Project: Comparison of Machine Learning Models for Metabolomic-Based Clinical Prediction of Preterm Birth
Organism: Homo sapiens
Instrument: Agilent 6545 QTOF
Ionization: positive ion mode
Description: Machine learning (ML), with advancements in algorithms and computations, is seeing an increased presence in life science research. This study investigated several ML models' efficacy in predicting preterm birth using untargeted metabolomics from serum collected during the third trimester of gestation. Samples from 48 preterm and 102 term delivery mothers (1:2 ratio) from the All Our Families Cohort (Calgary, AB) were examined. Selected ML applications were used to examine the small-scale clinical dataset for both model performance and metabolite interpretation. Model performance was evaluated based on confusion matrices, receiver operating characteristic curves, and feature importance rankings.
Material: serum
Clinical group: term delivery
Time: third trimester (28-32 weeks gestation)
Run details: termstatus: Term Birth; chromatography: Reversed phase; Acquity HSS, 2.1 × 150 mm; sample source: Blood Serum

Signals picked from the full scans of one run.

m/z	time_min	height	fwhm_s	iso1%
89.070	1.30	6.8e2	5	-
219.084	1.30	5.7e2	9	-
221.033	1.30	2.1e3	8	-
276.143	1.30	1.2e3	7	-
180.101	1.30	1.1e3	6	-
175.047	1.30	6.4e2	9	-
174.014	1.30	5.4e2	7	-
174.079	1.30	4.8e2	8	-
224.089	1.30	4.6e2	8	-
188.092	1.30	4.6e2	6	-
162.017	1.31	6.1e2	8	-
193.975	1.31	4.7e2	5	-
168.063	1.32	2.0e3	8	-
244.994	1.32	2.0e3	12	-
172.040	1.32	1.1e3	8	-
186.074	1.33	7.6e2	4	-
357.007	1.33	5.6e2	5	-
337.041	1.34	1.5e3	11	-
174.123	1.34	1.3e3	11	-
111.020	1.34	5.2e2	8	-
159.063	1.35	1.3e3	6	-
114.025	1.36	5.8e2	18	-
261.094	1.36	1.1e3	8	-
259.025	1.38	1.1e3	13	-
215.069	1.38	9.1e2	6	-
269.185	1.39	8.1e2	9	-
199.058	1.39	1.6e3	14	-
154.085	1.40	8.6e2	10	-
112.530	1.41	1.5e3	16	-
262.096	1.41	5.1e2	9	-
140.041	1.41	1.3e3	7	-
176.065	1.41	1.1e3	6	-
174.019	1.41	7.7e2	6	-
233.033	1.41	5.0e2	10	-
200.089	1.42	6.4e2	9	-
269.054	1.44	2.7e3	14	-
136.048	1.44	5.1e2	24	-
291.168	1.44	7.0e2	7	-
217.104	1.45	2.3e3	7	-
188.000	1.46	9.4e2	16	-
104.039	1.47	6.9e2	16	-
284.099	1.48	5.2e2	11	-
107.523	1.48	4.9e2	5	-
94.504	1.48	1.7e3	16	-
77.513	1.49	6.5e2	71	-
154.030	1.49	1.4e3	5	-
249.028	1.49	9.8e2	6	-
219.017	1.49	6.8e2	5	-
311.064	1.49	5.9e2	5	-
81.009	1.49	5.1e2	18	-
211.069	1.50	1.1e3	4	-
117.054	1.50	1.1e3	5	-
240.084	1.51	2.8e3	6	-
228.084	1.51	1.1e3	6	-
165.055	1.51	7.7e2	13	-
137.019	1.51	7.0e2	66	-
226.068	1.51	4.7e2	8	-
162.998	1.52	7.8e2	5	-
131.929	1.52	5.5e2	27	-
224.128	1.52	5.1e2	7	-
241.154	1.52	1.2e3	19	-
277.220	1.52	5.4e2	9	-
154.123	1.52	5.4e2	3	-
312.114	1.53	3.1e3	7	11
215.053	1.53	2.7e3	5	-
215.089	1.54	1.6e3	7	-
147.047	1.54	4.9e2	11	-
213.123	1.54	1.4e3	6	-
334.092	1.54	6.6e2	5	-
137.045	1.55	3.2e3	7	-
276.143	1.55	2.2e3	10	15
229.067	1.55	1.0e3	24	-
176.029	1.55	7.4e2	6	-
191.023	1.55	5.8e2	8	-
200.164	1.55	5.5e2	17	-
243.083	1.55	5.3e2	11	-
269.087	1.55	7.6e2	6	-
327.095	1.55	6.3e2	6	-
250.104	1.55	5.8e2	4	-
154.084	1.56	1.4e3	6	-
262.059	1.57	4.9e2	7	-
176.066	1.57	3.0e3	6	-
128.070	1.57	1.5e3	6	-
109.076	1.57	6.4e2	6	-
186.149	1.58	1.0e3	7	-
203.089	1.58	9.8e2	8	-
354.143	1.58	5.4e2	6	-
242.100	1.58	5.3e2	11	-
232.026	1.58	5.0e2	7	-
155.082	1.59	3.3e3	5	-
316.135	1.59	1.4e3	7	-
108.531	1.59	4.5e2	4	-
262.096	1.59	1.5e3	6	-
217.154	1.59	7.6e2	4	-
163.047	1.59	6.8e2	6	-
365.140	1.60	6.5e2	8	-
181.026	1.62	1.2e3	7	-
190.107	1.62	7.9e2	6	-
351.080	1.62	5.8e2	8	-
235.034	1.63	5.9e2	3	-
